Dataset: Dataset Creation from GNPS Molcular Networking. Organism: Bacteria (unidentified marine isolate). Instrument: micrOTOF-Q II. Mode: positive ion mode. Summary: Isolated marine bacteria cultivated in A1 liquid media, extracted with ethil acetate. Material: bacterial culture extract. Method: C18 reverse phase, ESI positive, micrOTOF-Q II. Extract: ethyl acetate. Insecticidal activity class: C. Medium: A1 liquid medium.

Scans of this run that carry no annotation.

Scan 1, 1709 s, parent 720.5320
121.0668, 4
291.2328, 5
335.2568, 8
443.2625, 4
569.4045, 21
570.4103, 8
627.4422, 4
703.5001, 20
704.5034, 10
720.5264, 100

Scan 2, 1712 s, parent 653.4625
133.0876, 81
265.1687, 51
285.2804, 100
309.1903, 44
327.7571, 31
329.3061, 88
353.2164, 44
546.8370, 38
644.9515, 43
653.4535, 51

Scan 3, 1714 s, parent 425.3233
91.0488, 8
121.0249, 7
291.2308, 31
292.2239, 12
315.1071, 17
365.2010, 7
371.2653, 10
406.2870, 7
407.3281, 8
423.3163, 100

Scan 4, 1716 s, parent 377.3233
95.0780, 37
107.0570, 57
112.0783, 38
121.0959, 47
133.1620, 35
320.2064, 41
335.2502, 39
360.2069, 46
375.2656, 57
377.3273, 100

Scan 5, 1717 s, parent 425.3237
96.0901, 5
105.0707, 11
107.0597, 5
291.2287, 44
292.2287, 22
293.2421, 6
371.2674, 10
390.2891, 5
406.2809, 6
423.3105, 100

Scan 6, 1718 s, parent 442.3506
91.0501, 6
105.0655, 5
119.0779, 3
121.0683, 7
261.2199, 4
285.1696, 4
291.2319, 100
292.2347, 22
299.1833, 9
425.3300, 7

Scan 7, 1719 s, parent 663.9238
121.0675, 24
335.1646, 100
336.1671, 23
511.3600, 29
523.4741, 50
524.4763, 25
569.4017, 66
645.4564, 59
646.4633, 27
661.4597, 27

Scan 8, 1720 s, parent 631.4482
117.0868, 26
133.0857, 100
285.2796, 46
309.1892, 23
329.3044, 39
335.2535, 34
355.2129, 43
413.3777, 36
481.3533, 48
615.4421, 58

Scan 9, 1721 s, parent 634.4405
117.0905, 28
133.0851, 100
285.2767, 41
329.3046, 34
335.2559, 18
355.2140, 27
481.3505, 29
615.4478, 32
631.9540, 22
632.4727, 73

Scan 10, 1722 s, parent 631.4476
117.0904, 27
133.0855, 100
265.1632, 19
285.2775, 51
309.1927, 21
329.3038, 41
355.2147, 19
615.4488, 28
622.9385, 21
631.4479, 28

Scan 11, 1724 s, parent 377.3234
107.0897, 34
111.0752, 25
133.0896, 28
251.0552, 24
255.2322, 100
256.2208, 23
257.2367, 27
299.2259, 24
331.2649, 23
375.2578, 49

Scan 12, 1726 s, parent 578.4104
278.2268, 1
355.2072, 2
356.2078, 3
413.3639, 2
414.3714, 1
415.3651, 1
482.3454, 1
558.4153, 1
576.4647, 1
578.4152, 100

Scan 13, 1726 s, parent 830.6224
95.0084, 8
97.0592, 8
105.0660, 6
331.2409, 11
357.1432, 8
445.1571, 7
523.3894, 6
813.5817, 7
814.5934, 22
830.6111, 100

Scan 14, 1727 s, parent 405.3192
105.0666, 11
110.0553, 10
112.9943, 11
270.0428, 11
281.2271, 10
307.2482, 12
325.2400, 15
340.2698, 17
351.2162, 13
403.2876, 100

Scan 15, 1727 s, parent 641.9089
119.0813, 38
309.1832, 59
329.3032, 38
330.2327, 38
383.3503, 39
397.2585, 42
413.3721, 45
427.3571, 87
638.4263, 53
639.4464, 100

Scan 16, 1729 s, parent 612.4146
117.0912, 23
133.0850, 100
265.1651, 17
285.2775, 34
286.2798, 11
309.1908, 22
329.3027, 25
330.3077, 12
353.2163, 15
397.2438, 12

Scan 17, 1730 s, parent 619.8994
117.0854, 46
121.0664, 48
133.0842, 41
285.2719, 45
291.2322, 77
399.2385, 54
467.3268, 38
525.3817, 58
601.4263, 100
602.4245, 53

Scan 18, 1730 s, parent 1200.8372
89.0583, 3
117.0884, 5
133.0855, 16
285.2672, 3
327.2047, 2
329.2940, 2
357.1498, 3
400.6799, 1
1031.6753, 1
1200.8311, 100

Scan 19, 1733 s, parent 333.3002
97.1024, 82
98.9834, 28
105.0308, 50
109.0354, 33
121.0973, 40
130.0692, 33
255.2288, 100
268.2793, 35
315.2817, 35
317.3071, 32

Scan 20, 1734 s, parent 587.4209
117.0901, 38
133.0848, 100
285.2769, 49
291.2305, 31
305.2475, 24
309.1939, 26
311.1882, 52
329.3047, 48
349.2738, 27
571.4221, 36

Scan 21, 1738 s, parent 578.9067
130.0438, 70
145.0892, 40
278.2098, 60
285.2717, 100
287.2834, 52
373.1103, 42
397.2454, 42
427.3061, 42
483.3522, 40
576.4075, 45

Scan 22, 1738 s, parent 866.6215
115.0789, 54
211.1361, 52
314.7419, 59
330.2259, 46
351.8160, 57
530.2928, 54
658.4342, 100
716.5090, 62
799.3819, 52
850.6193, 80

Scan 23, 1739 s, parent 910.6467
111.0480, 73
262.1935, 80
288.1103, 87
289.2237, 80
313.1299, 77
334.2670, 73
363.3055, 78
373.1849, 68
462.2754, 100
542.1844, 72

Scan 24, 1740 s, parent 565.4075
117.0918, 23
133.0843, 100
265.1657, 19
283.1779, 13
285.2775, 46
309.1957, 21
329.3035, 30
353.2188, 25
397.2432, 17
441.2704, 12

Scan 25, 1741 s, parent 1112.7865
113.0600, 1
115.0761, 1
117.0893, 2
131.0682, 1
133.0871, 9
134.0839, 1
135.0993, 1
1095.7731, 1
1097.7346, 1
1112.7899, 100

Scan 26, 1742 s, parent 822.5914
291.2256, 11
335.2651, 9
423.3121, 17
613.4313, 9
614.4258, 10
615.4468, 9
672.4885, 7
805.5635, 8
806.5467, 9
822.5908, 100

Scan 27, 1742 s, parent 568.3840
117.0924, 20
133.0849, 100
265.1646, 12
283.1752, 14
285.2775, 22
309.1929, 26
329.3044, 27
353.2166, 22
397.2435, 12
566.6206, 24

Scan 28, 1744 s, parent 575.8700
119.0802, 15
133.0860, 22
135.0740, 26
291.2313, 29
335.2654, 24
355.2133, 100
356.2274, 15
481.3494, 52
557.4014, 31
558.3986, 15

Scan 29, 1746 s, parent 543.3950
133.0856, 98
285.2785, 38
305.2468, 100
306.2519, 31
309.1884, 36
311.1857, 91
329.3029, 35
335.2589, 28
527.3922, 74
528.3953, 30

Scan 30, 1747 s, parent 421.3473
103.0553, 57
105.0714, 94
109.0482, 47
270.0764, 45
277.2247, 100
296.2418, 65
304.1172, 47
313.2381, 45
380.3559, 54
419.3108, 74

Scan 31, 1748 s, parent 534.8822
97.0918, 44
109.1025, 41
119.0829, 42
133.0957, 50
281.2335, 41
357.1462, 100
358.1494, 45
433.1533, 53
532.4667, 42
533.3259, 96

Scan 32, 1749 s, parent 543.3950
89.0553, 15
117.0892, 24
133.0853, 100
177.1113, 14
285.2799, 28
305.2533, 17
309.1908, 18
311.1891, 15
329.3088, 20
353.2174, 17

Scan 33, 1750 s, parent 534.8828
95.0861, 58
98.9758, 35
117.0948, 55
270.3154, 67
281.2401, 54
292.2382, 35
336.3418, 39
357.1526, 76
532.3622, 48
533.3185, 100

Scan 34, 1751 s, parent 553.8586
117.0902, 23
133.0818, 36
285.2853, 32
309.2069, 23
357.1432, 28
389.2551, 20
505.3371, 25
550.3789, 31
551.3778, 100
551.6025, 66

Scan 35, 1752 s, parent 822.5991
117.0861, 6
291.2314, 9
423.3211, 11
613.4318, 14
614.4299, 13
672.4615, 7
805.5706, 12
806.5715, 21
807.5736, 9
822.5922, 100

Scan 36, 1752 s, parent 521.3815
117.0875, 26
133.0894, 53
270.0750, 67
285.2757, 46
288.0889, 100
329.2994, 25
330.1423, 17
397.2390, 15
404.1388, 17
503.3026, 41

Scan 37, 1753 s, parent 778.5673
121.0625, 4
291.2221, 5
335.2593, 5
569.4077, 14
570.4129, 6
627.4557, 6
761.5438, 9
762.5485, 6
763.5518, 4
778.5617, 100

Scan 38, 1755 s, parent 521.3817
117.0897, 18
133.0849, 100
265.1649, 16
270.0758, 16
285.2763, 35
288.0836, 18
309.1922, 26
329.3066, 21
353.2185, 16
503.3070, 15

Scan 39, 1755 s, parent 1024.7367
113.0570, 1
117.0918, 2
131.0704, 1
133.0848, 9
285.2723, 1
1007.6981, 3
1008.7061, 1
1009.7037, 1
1024.7358, 100

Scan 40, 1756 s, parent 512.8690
103.0433, 22
119.0803, 16
133.0810, 20
271.1532, 14
311.2519, 15
327.1996, 28
342.3113, 16
510.3566, 33
510.5395, 100
511.3328, 78

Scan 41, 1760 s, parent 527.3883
291.2285, 100
311.1907, 42
327.2054, 53
328.2027, 30
331.2665, 32
513.3693, 21
524.5869, 27
525.3549, 40
525.5800, 35
527.3813, 35

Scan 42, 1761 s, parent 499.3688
117.0892, 16
133.0858, 100
285.2806, 20
291.2328, 37
305.2494, 20
309.1901, 24
329.3067, 20
349.2699, 16
353.2188, 18
459.2810, 17

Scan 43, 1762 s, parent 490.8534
121.0568, 19
325.2702, 25
350.2860, 20
353.2692, 50
354.2735, 54
357.1542, 100
377.2025, 22
457.3522, 20
488.4266, 28
489.3138, 62

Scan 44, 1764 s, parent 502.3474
117.0882, 17
121.0639, 26
133.0860, 100
261.2217, 34
291.2281, 59
292.2379, 19
305.2483, 32
306.2537, 17
309.1894, 22
349.2708, 29

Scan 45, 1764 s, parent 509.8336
283.2766, 25
311.3029, 47
337.2772, 17
373.1240, 18
434.2578, 18
457.3297, 22
459.3315, 17
463.3431, 20
507.3538, 100
507.5600, 29

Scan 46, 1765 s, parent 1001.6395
117.0895, 5
345.2761, 5
357.1429, 17
358.1549, 5
598.4672, 5
645.6257, 6
691.2974, 5
692.3042, 6
758.5564, 7
1001.6340, 100

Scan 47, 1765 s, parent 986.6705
105.0332, 14
283.2591, 21
357.1431, 13
565.5270, 18
580.8631, 18
616.7104, 16
723.5795, 15
772.4190, 14
872.5197, 15
986.6776, 100

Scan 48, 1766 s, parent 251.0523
95.0527, 57
113.0187, 100
115.0468, 60
120.0824, 59
152.0901, 56
153.0705, 54
158.1431, 11

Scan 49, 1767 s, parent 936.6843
117.0875, 35
133.0876, 75
285.2750, 24
329.3127, 32
423.2976, 37
618.9921, 29
920.6719, 100
921.6744, 78
922.6804, 35
936.6819, 52

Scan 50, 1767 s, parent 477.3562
133.0857, 100
134.0889, 15
285.2830, 32
309.1924, 21
313.2713, 19
353.2218, 19
371.2263, 15
415.2655, 17
459.2773, 34
460.2837, 20

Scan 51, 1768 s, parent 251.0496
95.0485, 59
96.0537, 65
112.0311, 38
114.0146, 13
139.0129, 32
145.0551, 30
169.0683, 46
215.0303, 35
232.8849, 18
251.0469, 100

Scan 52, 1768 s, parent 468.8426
315.1965, 28
316.1979, 15
328.1951, 23
415.3466, 21
433.3259, 14
451.3500, 18
452.4311, 16
453.3329, 30
466.5353, 100
467.2812, 13

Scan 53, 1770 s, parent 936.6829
117.0954, 18
133.0997, 28
134.0865, 19
309.1878, 11
399.2442, 15
418.3503, 13
441.3098, 12
920.6616, 81
921.6638, 100
922.6438, 34

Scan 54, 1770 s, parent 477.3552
89.0560, 17
117.0900, 17
133.0848, 100
265.1607, 12
285.2759, 22
309.1939, 19
329.3036, 14
371.2229, 12
415.2518, 11
459.2792, 21

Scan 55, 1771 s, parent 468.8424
105.0654, 27
119.0764, 18
133.0961, 28
285.2424, 16
297.2567, 15
315.1956, 18
357.1371, 25
452.3322, 24
466.5240, 100
467.3271, 27

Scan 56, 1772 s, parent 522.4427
107.0824, 23
145.1193, 59
270.0797, 79
270.2689, 16
288.0857, 100
344.0743, 34
404.1271, 49
446.1673, 19
504.3252, 16
520.1816, 80

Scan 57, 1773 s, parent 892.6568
117.0958, 33
270.0317, 32
273.6962, 21
353.2056, 28
423.3048, 30
547.3627, 22
563.5130, 23
876.6324, 44
877.6196, 100
878.6700, 22

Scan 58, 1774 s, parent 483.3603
105.0641, 3
256.2984, 4
270.3098, 4
283.1677, 5
291.2319, 11
465.3543, 4
480.5501, 94
481.3564, 8
481.5516, 100
483.3650, 12

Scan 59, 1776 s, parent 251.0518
100.0425, 10
113.0153, 6
115.0497, 18
120.0881, 20
138.9574, 8
140.0609, 12
150.0532, 19
153.0501, 5
175.0051, 15
251.0522, 100

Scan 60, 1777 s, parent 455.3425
133.0844, 44
273.0285, 36
299.1893, 16
305.2486, 100
306.2532, 18
309.1935, 17
353.2146, 17
413.1847, 72
414.1944, 25
415.2556, 20

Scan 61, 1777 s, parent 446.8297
109.0331, 59
281.2505, 60
291.1903, 67
295.2254, 67
333.2684, 74
396.3127, 60
409.3470, 100
427.3409, 68
442.1331, 69
444.3366, 73

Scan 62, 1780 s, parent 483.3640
100.0742, 4
117.0820, 4
121.0621, 6
269.2481, 4
270.2964, 5
291.2278, 19
466.3955, 3
480.5500, 100
481.3059, 8
481.5520, 91

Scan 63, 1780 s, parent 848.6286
131.0686, 7
133.0834, 15
134.0881, 10
329.3023, 11
460.4196, 5
831.6016, 11
832.6058, 64
833.6017, 36
834.6408, 7
848.6265, 100

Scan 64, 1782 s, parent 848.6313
133.0893, 5
285.2774, 8
286.2906, 4
329.3088, 4
353.2127, 5
831.5991, 15
832.6079, 71
833.6093, 21
834.6281, 5
848.6335, 100

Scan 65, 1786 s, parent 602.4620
293.1715, 15
305.2482, 56
306.2473, 14
311.1843, 100
312.1906, 22
345.2736, 28
451.3407, 33
585.4414, 58
587.4347, 15
602.4677, 62

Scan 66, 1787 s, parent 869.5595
291.8195, 36
344.2592, 31
445.0034, 34
481.3452, 73
482.3118, 100
483.3456, 52
493.3590, 29
542.4036, 42
751.4599, 29
856.5629, 33

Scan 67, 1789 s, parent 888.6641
133.0830, 89
147.0752, 75
283.1566, 65
332.2424, 100
357.7617, 73
405.2962, 67
465.3756, 73
595.3052, 72
725.9498, 65
875.6016, 80

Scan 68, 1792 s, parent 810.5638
95.0774, 10
296.1844, 10
333.2299, 7
397.2488, 8
421.3317, 7
422.3035, 8
423.3104, 100
424.3035, 17
793.6177, 8
810.5604, 77

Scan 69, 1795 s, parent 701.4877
109.0990, 48
133.0811, 81
251.0455, 55
265.1676, 59
277.7191, 77
299.7260, 82
361.7207, 56
391.2036, 53
698.4510, 45
699.4850, 100

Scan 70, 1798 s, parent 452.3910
117.0840, 16
133.0813, 24
273.0304, 46
301.2725, 100
302.2741, 34
305.2405, 17
359.3133, 44
413.1816, 78
414.1820, 17
435.3755, 62

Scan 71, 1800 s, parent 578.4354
115.0750, 27
117.0939, 100
291.2148, 81
349.2526, 54
407.3019, 82
465.3442, 43
523.3851, 28
541.3889, 36
547.4241, 27
576.3691, 29

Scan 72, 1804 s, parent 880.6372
254.0999, 46
292.2388, 68
312.7455, 62
356.8157, 51
439.3206, 50
481.3944, 46
571.4401, 100
572.4274, 59
612.4500, 54
865.5887, 82

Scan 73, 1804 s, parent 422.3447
103.0382, 100
133.0761, 18
285.2757, 39
319.2801, 87
320.2884, 26
353.2572, 24
387.3444, 27
404.3529, 40
405.3312, 24
420.3253, 26

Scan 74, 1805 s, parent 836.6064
261.2256, 10
291.2268, 16
305.2573, 9
328.7373, 9
413.2915, 12
443.2625, 13
569.3928, 16
628.4447, 10
820.5822, 22
836.6081, 100

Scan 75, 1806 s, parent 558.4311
261.2268, 28
267.1593, 37
291.2384, 46
305.2469, 28
325.1942, 42
349.2708, 67
541.4052, 100
542.4089, 27
556.5579, 39
558.4262, 38

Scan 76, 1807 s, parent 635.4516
95.0838, 73
109.1075, 86
133.0869, 94
270.7094, 74
291.2264, 73
292.7165, 69
337.3071, 56
353.2163, 100
397.2402, 54
481.3520, 86

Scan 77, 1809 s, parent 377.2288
100.0741, 48
107.0838, 90
109.0966, 51
118.0768, 69
126.0304, 61
156.1385, 100
291.1941, 57
299.2203, 63
340.2832, 75
343.2820, 81

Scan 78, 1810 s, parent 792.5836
121.0691, 8
291.2242, 13
305.2458, 8
525.3817, 11
526.3871, 10
583.4257, 11
584.4138, 10
775.5429, 9
776.5609, 11
792.5853, 100

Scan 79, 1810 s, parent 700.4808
117.0837, 70
133.0788, 100
254.1431, 67
293.1908, 66
309.1826, 70
313.3164, 85
351.2546, 68
397.2425, 71
697.4728, 81
698.4789, 80

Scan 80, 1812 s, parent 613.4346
95.0819, 37
283.2498, 26
355.0664, 65
356.0703, 69
357.0670, 49
415.2544, 37
522.5515, 28
610.5654, 42
611.6015, 100
613.4377, 27

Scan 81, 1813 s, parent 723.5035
95.0831, 24
109.1006, 31
117.0867, 28
309.2026, 27
425.3492, 21
580.5372, 28
591.3450, 22
715.4875, 28
721.5168, 42
723.5027, 100

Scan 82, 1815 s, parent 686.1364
117.0876, 28
309.1843, 26
313.3037, 31
337.1976, 27
355.2064, 73
357.1486, 45
357.3311, 37
481.3504, 100
539.3885, 56
673.4910, 83

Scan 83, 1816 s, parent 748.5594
261.2254, 5
305.2577, 5
355.2139, 5
399.2370, 7
481.3469, 9
539.3922, 18
540.3990, 7
731.5273, 20
732.5319, 14
748.5568, 100

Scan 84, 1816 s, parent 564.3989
95.0885, 11
109.1020, 15
283.2583, 100
284.2608, 21
298.3499, 12
307.2633, 10
312.3156, 12
397.2422, 8
561.4447, 8
562.3768, 8

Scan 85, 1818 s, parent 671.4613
117.0924, 12
133.0843, 24
265.1659, 12
313.3124, 16
329.3058, 14
341.7749, 17
357.3324, 19
459.2853, 22
655.4985, 100
656.5044, 29

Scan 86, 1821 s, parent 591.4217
95.0804, 5
111.1139, 2
275.2694, 4
309.1902, 4
337.3179, 3
353.2143, 3
397.2401, 2
547.3229, 3
589.4269, 100
591.4250, 13

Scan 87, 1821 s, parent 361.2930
106.0654, 75
119.0858, 82
303.2223, 85
304.2284, 84
319.1343, 80
325.1633, 77
325.2865, 100
326.2673, 75
331.2844, 93
345.2946, 79

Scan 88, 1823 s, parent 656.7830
133.0854, 100
177.1101, 28
265.1626, 54
283.1763, 46
309.1917, 56
313.3076, 96
341.7722, 64
353.2172, 49
357.3379, 49
397.2489, 29

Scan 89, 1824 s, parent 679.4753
95.0808, 36
133.0838, 28
295.6898, 27
310.2072, 21
335.1729, 100
337.3044, 49
671.4670, 24
671.9599, 20
677.5255, 24
679.4757, 47

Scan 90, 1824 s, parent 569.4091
95.0821, 34
109.1040, 17
133.0856, 23
265.1588, 25
275.2754, 19
283.1854, 21
327.2060, 25
371.2236, 40
566.6203, 100
567.6310, 88

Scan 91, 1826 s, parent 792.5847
261.2183, 5
291.2316, 9
399.2347, 5
525.3725, 22
526.3812, 12
583.4180, 9
584.4303, 6
775.5565, 10
776.5596, 11
792.5838, 100

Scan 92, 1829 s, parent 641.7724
133.0836, 83
309.1928, 55
311.1891, 72
313.3046, 100
353.2161, 63
357.3374, 75
358.3369, 35
397.2456, 52
437.3215, 38
629.4679, 36

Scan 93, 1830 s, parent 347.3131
99.0558, 76
106.0603, 100
108.0435, 63
145.1031, 51
267.1603, 51
269.1140, 55
291.2247, 72
304.2705, 73
328.1242, 67
331.2339, 66

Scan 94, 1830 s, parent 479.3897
101.0786, 19
283.1860, 33
300.0753, 19
397.3041, 27
429.3127, 20
434.2505, 29
459.3211, 29
463.3892, 22
465.3972, 23
477.3282, 100

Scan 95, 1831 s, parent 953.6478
133.0808, 100
342.2557, 54
357.3312, 73
411.3670, 68
413.3165, 55
419.2250, 63
441.3034, 64
464.2573, 66
657.3662, 65
946.1318, 51

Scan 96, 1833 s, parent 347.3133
94.0585, 66
95.0829, 97
104.0807, 83
107.0494, 100
108.0417, 76
109.0380, 81
111.1084, 71
117.0658, 88
149.8570, 71
264.3096, 66

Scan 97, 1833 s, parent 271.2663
103.0476, 36
123.0733, 100
141.0689, 51
269.1685, 45

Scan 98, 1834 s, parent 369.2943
105.0665, 1
305.2511, 1
324.3109, 1
333.2696, 1
335.2905, 1
367.2794, 1
369.2955, 100

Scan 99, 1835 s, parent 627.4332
117.0932, 43
133.0856, 100
265.1679, 59
309.1977, 45
313.3044, 77
353.2168, 51
357.3377, 48
411.3584, 79
415.2509, 41
429.3660, 42

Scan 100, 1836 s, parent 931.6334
111.0457, 2
283.2621, 100
284.2693, 5
327.2809, 3
331.1681, 2
377.2106, 3
833.2473, 3
917.6367, 4
918.6557, 4
924.6498, 4
